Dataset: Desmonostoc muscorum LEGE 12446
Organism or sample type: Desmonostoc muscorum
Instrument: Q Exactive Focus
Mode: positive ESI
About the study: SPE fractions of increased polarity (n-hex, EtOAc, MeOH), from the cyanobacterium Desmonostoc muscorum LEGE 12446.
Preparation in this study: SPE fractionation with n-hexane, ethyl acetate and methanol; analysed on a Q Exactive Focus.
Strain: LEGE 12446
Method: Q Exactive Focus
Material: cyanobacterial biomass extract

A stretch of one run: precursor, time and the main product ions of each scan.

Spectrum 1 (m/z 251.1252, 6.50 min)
55.9354 : 81
70.9587 : 26
71.9528 : 79
72.9380 : 87
84.9604 : 100
87.9940 : 30
88.9909 : 54
90.9483 : 98
97.0082 : 88
105.0037 : 30
105.9353 : 31
106.0045 : 46
107.0013 : 78
118.9429 : 29

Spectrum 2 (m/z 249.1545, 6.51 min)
55.9355 : 2
68.9831 : 22
69.9838 : 2
70.9587 : 2
86.9934 : 56
87.9940 : 8
105.0038 : 100
106.0044 : 14
123.0140 : 21
124.0147 : 3
129.0399 : 2
147.0501 : 16
148.0512 : 3
165.0606 : 6

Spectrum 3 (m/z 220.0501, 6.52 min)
55.9354 : 9
56.9433 : 65
72.9380 : 72
74.9536 : 31
86.9935 : 9
88.9327 : 12
90.9484 : 100
99.9356 : 7
105.0037 : 8
108.9586 : 8
117.9459 : 8
118.9428 : 21
132.9946 : 7
136.9530 : 15

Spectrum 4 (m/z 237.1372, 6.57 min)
55.9354 : 12
56.9658 : 28
71.9528 : 11
72.9380 : 17
78.9978 : 11
84.9604 : 100
90.9484 : 25
97.0082 : 78
102.9707 : 15
125.0027 : 13
135.0329 : 8
139.0545 : 8
145.0170 : 7
163.0276 : 9

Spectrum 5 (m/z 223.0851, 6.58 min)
56.9658 : 11
58.9437 : 4
71.9528 : 12
72.9379 : 5
78.9978 : 8
84.9605 : 100
90.9484 : 5
91.9410 : 4
97.0082 : 37
102.9706 : 14
116.9847 : 5
139.0544 : 3
145.0170 : 6
163.0276 : 8

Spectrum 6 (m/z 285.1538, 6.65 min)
80.9458 : 19
98.9561 : 8
115.9703 : 7
116.9665 : 100
117.9661 : 8
118.9803 : 3
142.9818 : 12
156.0013 : 4
156.9974 : 61
157.9980 : 5
159.0130 : 7
183.0128 : 3
197.0287 : 12
199.0441 : 3

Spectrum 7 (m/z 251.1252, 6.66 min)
55.9354 : 80
70.9587 : 28
71.9528 : 73
72.9380 : 88
84.9604 : 93
86.9934 : 31
87.9941 : 33
88.9910 : 56
90.9483 : 100
97.0082 : 85
105.0038 : 33
105.9353 : 31
106.0045 : 43
107.0013 : 68

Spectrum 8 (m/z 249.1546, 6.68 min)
55.9355 : 2
68.9831 : 24
69.9838 : 3
70.9588 : 2
86.9934 : 59
87.9941 : 7
105.0038 : 100
106.0044 : 14
123.0140 : 21
124.0147 : 3
129.0398 : 2
147.0501 : 15
148.0511 : 2
165.0608 : 5

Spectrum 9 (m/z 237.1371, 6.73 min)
55.9354 : 12
56.9658 : 26
71.9528 : 11
72.9380 : 17
78.9978 : 14
84.9605 : 100
90.9483 : 22
97.0082 : 80
102.9708 : 13
117.0226 : 6
125.0027 : 13
135.0327 : 7
139.0544 : 9
163.0276 : 8

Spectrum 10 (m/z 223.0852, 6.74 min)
56.9658 : 9
58.9437 : 4
71.9528 : 11
72.9380 : 5
75.9462 : 4
78.9978 : 8
84.9605 : 100
90.9484 : 6
91.9410 : 4
97.0082 : 42
102.9706 : 15
116.9847 : 5
145.0171 : 6
163.0276 : 8

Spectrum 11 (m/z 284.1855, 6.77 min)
80.9458 : 15
91.9409 : 4
98.9561 : 7
114.9712 : 8
115.9704 : 8
116.9665 : 100
118.9801 : 3
142.9818 : 12
155.0021 : 5
156.0011 : 6
156.9974 : 65
159.0130 : 8
183.0125 : 4
197.0287 : 12

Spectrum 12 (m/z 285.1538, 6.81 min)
80.9459 : 17
98.9561 : 8
115.9703 : 7
116.9665 : 100
117.9664 : 8
118.9802 : 3
142.9818 : 12
156.0008 : 4
156.9975 : 62
157.9979 : 5
159.0129 : 7
183.0125 : 3
197.0286 : 11
199.0444 : 3

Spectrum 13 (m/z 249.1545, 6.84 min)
55.9354 : 2
68.9831 : 26
69.9838 : 3
70.9587 : 2
86.9934 : 60
87.9941 : 7
105.0038 : 100
106.0044 : 14
123.0140 : 20
124.0147 : 3
129.0396 : 2
147.0501 : 16
148.0513 : 2
165.0606 : 4

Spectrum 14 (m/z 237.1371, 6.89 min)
55.9355 : 12
56.9658 : 28
71.9528 : 10
72.9380 : 15
78.9978 : 16
84.9605 : 100
90.9484 : 21
97.0082 : 77
102.9708 : 13
125.0026 : 12
135.0328 : 7
139.0545 : 7
145.0171 : 7
163.0276 : 7

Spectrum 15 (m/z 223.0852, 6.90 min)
56.9658 : 9
58.9437 : 4
71.9528 : 10
72.9380 : 5
78.9979 : 8
84.9605 : 100
90.9483 : 5
91.9409 : 5
97.0082 : 42
102.9707 : 15
116.9849 : 5
139.0545 : 4
145.0172 : 6
163.0276 : 7

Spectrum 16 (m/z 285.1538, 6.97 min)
80.9458 : 14
98.9562 : 7
115.9704 : 7
116.9665 : 100
117.9662 : 7
118.9802 : 3
142.9818 : 12
156.0011 : 4
156.9974 : 60
157.9985 : 5
159.0131 : 7
183.0129 : 4
197.0287 : 10
199.0443 : 3

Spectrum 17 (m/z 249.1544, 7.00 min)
55.9354 : 2
68.9831 : 28
69.9838 : 4
70.9589 : 2
86.9935 : 62
87.9941 : 8
105.0038 : 100
106.0044 : 14
123.0141 : 20
124.0147 : 3
129.0397 : 2
147.0501 : 14
148.0511 : 2
165.0605 : 5

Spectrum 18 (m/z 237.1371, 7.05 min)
55.9354 : 11
56.9658 : 28
71.9527 : 11
72.9380 : 16
78.9979 : 13
84.9604 : 100
90.9483 : 22
97.0082 : 84
102.9707 : 13
125.0026 : 13
135.0329 : 8
139.0546 : 9
149.0232 : 10
163.0276 : 7

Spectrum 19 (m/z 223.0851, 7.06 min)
56.9658 : 9
65.0395 : 14
71.9528 : 11
78.9978 : 10
84.9605 : 100
90.9484 : 6
91.9410 : 5
97.0082 : 42
102.9706 : 14
116.9848 : 6
121.0286 : 26
145.0169 : 5
149.0232 : 44
163.0276 : 7

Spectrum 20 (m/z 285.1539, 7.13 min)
80.9458 : 16
98.9560 : 6
115.9702 : 6
116.9665 : 100
117.9663 : 8
118.9802 : 3
134.9753 : 3
142.9819 : 11
156.0012 : 4
156.9974 : 59
157.9980 : 5
159.0130 : 8
197.0287 : 10
199.0445 : 3

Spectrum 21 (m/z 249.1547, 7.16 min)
68.9831 : 31
69.9838 : 4
86.9935 : 66
87.9941 : 9
105.0038 : 100
105.0702 : 2
106.0045 : 12
119.0858 : 2
123.0141 : 18
124.0148 : 2
129.0398 : 2
147.0502 : 14
148.0513 : 2
165.0607 : 4

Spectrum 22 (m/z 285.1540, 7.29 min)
80.9459 : 15
98.9561 : 7
115.9704 : 7
116.9666 : 100
117.9663 : 8
118.9803 : 4
142.9819 : 12
156.0010 : 5
156.9975 : 61
157.9984 : 5
159.0132 : 8
183.0135 : 3
197.0288 : 10
199.0443 : 3

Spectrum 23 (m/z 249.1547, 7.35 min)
67.0552 : 4
68.9831 : 46
69.9838 : 5
79.0551 : 3
86.9934 : 90
87.9940 : 11
91.0549 : 4
105.0037 : 100
105.0704 : 5
106.0045 : 14
119.0858 : 6
123.0141 : 13
133.1009 : 4
147.0501 : 11

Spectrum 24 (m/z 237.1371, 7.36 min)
55.9354 : 11
56.9658 : 28
71.9527 : 11
72.9380 : 15
78.9978 : 15
84.9604 : 100
90.9483 : 21
97.0082 : 91
102.9707 : 13
121.0286 : 10
125.0027 : 14
135.0328 : 8
139.0545 : 8
149.0232 : 24

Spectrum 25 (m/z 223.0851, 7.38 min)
56.9658 : 9
65.0396 : 27
71.9528 : 10
78.9979 : 12
84.9605 : 100
93.0342 : 8
97.0082 : 43
102.9707 : 11
116.9848 : 7
121.0287 : 44
121.0396 : 6
149.0233 : 77
150.0271 : 7
163.0277 : 7

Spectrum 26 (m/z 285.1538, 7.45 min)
80.9458 : 17
93.9365 : 3
98.9561 : 8
115.9704 : 7
116.9665 : 100
117.9663 : 7
118.9802 : 4
142.9818 : 12
156.0011 : 3
156.9974 : 65
157.9977 : 5
159.0130 : 9
197.0286 : 10
199.0443 : 3

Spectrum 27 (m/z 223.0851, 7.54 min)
56.9658 : 9
65.0396 : 7
71.9528 : 9
78.9979 : 11
84.9605 : 100
90.9484 : 6
91.9409 : 5
97.0082 : 49
102.9706 : 14
116.9847 : 7
121.0286 : 11
145.0170 : 6
149.0232 : 17
163.0276 : 6

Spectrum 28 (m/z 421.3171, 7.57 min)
57.0710 : 11
71.0865 : 3
149.0232 : 3
209.1283 : 9
275.1756 : 4
292.2016 : 10
293.1845 : 17
294.1895 : 3
302.1861 : 27
303.1894 : 5
358.2487 : 3
376.2595 : 100
377.2624 : 25
394.2706 : 3

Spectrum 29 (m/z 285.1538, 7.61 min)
80.9458 : 17
93.9362 : 3
98.9561 : 7
115.9702 : 7
116.9665 : 100
117.9663 : 7
118.9801 : 4
134.9751 : 4
142.9817 : 13
156.0009 : 4
156.9974 : 60
157.9979 : 5
159.0129 : 9
197.0285 : 13

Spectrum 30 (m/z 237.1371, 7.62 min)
55.9355 : 10
56.9658 : 29
71.9528 : 11
72.9380 : 14
78.9979 : 17
84.9605 : 100
90.9484 : 18
97.0082 : 90
102.9708 : 13
106.9924 : 7
125.0027 : 14
135.0331 : 6
139.0545 : 9
163.0277 : 8
